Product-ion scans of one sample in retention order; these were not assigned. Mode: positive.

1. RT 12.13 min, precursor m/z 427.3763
88.112   2, 102.129   7, 104.992   11, 121.105   3, 139.114   3, 180.976   3, 185.115   20, 262.982   73, 280.984   4, 322.973   2, 323.028   10, 344.986   100, 357.051   3, 366.929   7, 366.950   3, 366.975   5

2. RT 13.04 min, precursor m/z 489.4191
57.072   3, 127.111   7, 128.114   3, 299.221   4, 300.224   7, 327.252   41, 328.254   100, 356.286   6, 384.317   2

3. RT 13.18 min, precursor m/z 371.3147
59.063   26, 88.113   11, 101.061   4, 102.127   4, 111.043   6, 129.054   16, 147.066   4, 166.951   28, 184.963   7, 194.956   7, 224.979   7, 259.187   4, 266.975   9, 266.993   4, 268.977   100, 311.013   4, 311.128   12, 371.315   39

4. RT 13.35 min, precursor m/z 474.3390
59.062   4, 102.128   5, 127.112   8, 201.149   9, 285.166   7, 285.201   5, 299.223   6, 313.201   31, 313.235   16, 313.273   19, 327.253   35, 341.236   5, 355.287   13, 377.325   10, 394.352   7, 414.272   21, 439.378   100, 474.341   46

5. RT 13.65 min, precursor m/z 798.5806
113.133   2, 149.023   17, 167.033   7, 261.150   3, 279.159   7, 391.285   100, 408.309   3, 738.446   4, 798.583   13

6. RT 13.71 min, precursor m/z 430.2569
88.113   100, 89.060   2, 102.127   3, 256.976   5, 262.979   4, 333.297   10, 344.981   7, 350.323   5

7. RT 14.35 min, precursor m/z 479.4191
88.113   100, 89.116   23

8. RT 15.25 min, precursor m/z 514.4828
88.113   100, 289.961   6, 325.236   29, 327.251   23, 353.267   53, 355.282   36, 514.480   53

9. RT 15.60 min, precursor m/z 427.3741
88.112   3, 102.129   8, 104.991   8, 121.102   3, 180.978   3, 185.116   21, 262.981   74, 297.238   5, 323.022   13, 339.044   19, 341.042   12, 344.984   100, 357.047   11, 366.964   17, 367.005   4, 367.047   6

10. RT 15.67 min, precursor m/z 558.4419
59.062   18, 88.113   100, 102.128   3, 155.143   3, 327.256   7, 355.285   41, 369.263   26, 369.297   19, 383.314   29, 397.294   26, 397.325   15, 432.937   2, 462.982   5, 475.020   3, 523.084   3, 523.466   3, 541.380   2, 541.405   6

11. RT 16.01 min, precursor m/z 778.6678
209.008   2, 221.047   11, 237.042   9, 461.289   4, 473.328   18, 479.303   4, 489.325   5, 491.339   19, 507.331   2, 725.612   7, 731.584   5, 743.620   100, 760.656   2, 761.630   26, 778.658   78

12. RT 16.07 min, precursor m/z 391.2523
57.072   2, 71.087   3, 113.133   2, 149.023   100, 167.034   13, 279.159   6

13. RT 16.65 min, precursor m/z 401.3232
59.063   44, 88.113   100, 89.116   21, 98.976   11, 214.954   25, 227.062   7, 256.961   11, 258.966   9, 280.931   90, 296.959   93, 298.940   47, 339.005   17, 340.963   44, 341.055   7, 341.092   29, 357.011   15, 382.936   7, 383.318   44

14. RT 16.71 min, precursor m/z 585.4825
59.063   33, 88.116   1, 195.042   3, 195.187   1, 413.262   2, 417.194   2, 499.197   2, 508.340   7, 585.481   100

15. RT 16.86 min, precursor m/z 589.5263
59.063   72, 88.113   7, 89.117   5, 102.129   3, 199.124   16, 413.261   39, 443.198   5, 485.286   11, 529.169   12, 529.218   12, 529.255   3, 589.519   100

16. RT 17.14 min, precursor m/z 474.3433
59.063   5, 88.112   4, 127.112   8, 201.147   15, 285.170   4, 285.232   4, 299.221   8, 313.201   32, 313.236   16, 313.272   22, 327.253   28, 341.234   5, 355.287   17, 377.325   10, 414.267   21, 439.378   100, 457.309   4, 474.344   54

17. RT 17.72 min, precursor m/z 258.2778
58.067   7, 88.113   17, 98.976   49, 156.933   4, 156.975   3, 157.016   36, 158.011   9, 158.997   3, 175.026   4, 175.984   5, 198.046   3, 217.040   6, 223.972   3, 240.268   3, 241.005   4, 241.143   5, 241.215   5, 258.278   100

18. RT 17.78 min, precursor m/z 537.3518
147.062   3, 256.967   4, 282.053   12, 334.925   7, 352.929   3, 372.952   6, 374.973   6, 399.313   3, 414.943   4, 416.041   5, 416.930   16, 416.958   3, 449.012   4, 456.945   7, 476.932   6, 494.946   3, 520.148   10, 537.356   100

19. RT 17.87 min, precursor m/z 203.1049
82.999   39, 95.060   33, 96.068   41, 101.009   55, 109.076   23, 119.019   11, 123.057   10, 125.070   83, 137.069   14, 139.086   10, 143.017   14, 143.056   31, 155.081   64, 161.030   10, 161.064   14, 167.080   96, 185.091   75, 203.102   100

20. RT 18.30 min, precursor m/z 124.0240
64.015   19, 64.026   7, 64.928   19, 77.039   4, 80.050   17, 80.058   4, 81.057   8, 82.061   13, 83.000   96, 101.009   100, 105.953   44, 107.071   69, 109.071   10, 124.027   71

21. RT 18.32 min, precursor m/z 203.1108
82.999   56, 95.061   18, 96.068   10, 101.008   100, 102.970   11, 109.075   11, 119.020   23, 125.025   13, 125.070   29, 143.018   28, 143.057   32, 155.082   27, 161.030   14, 161.066   18, 162.004   10, 167.079   36, 185.090   26, 203.108   36

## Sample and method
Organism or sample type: Homo sapiens
Method: positive mode
Material: vitreous body
Clinical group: retinal detachment
Project: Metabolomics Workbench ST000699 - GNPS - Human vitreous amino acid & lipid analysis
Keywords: Metabolomics Workbench, ST000699, MS analysis
MassIVE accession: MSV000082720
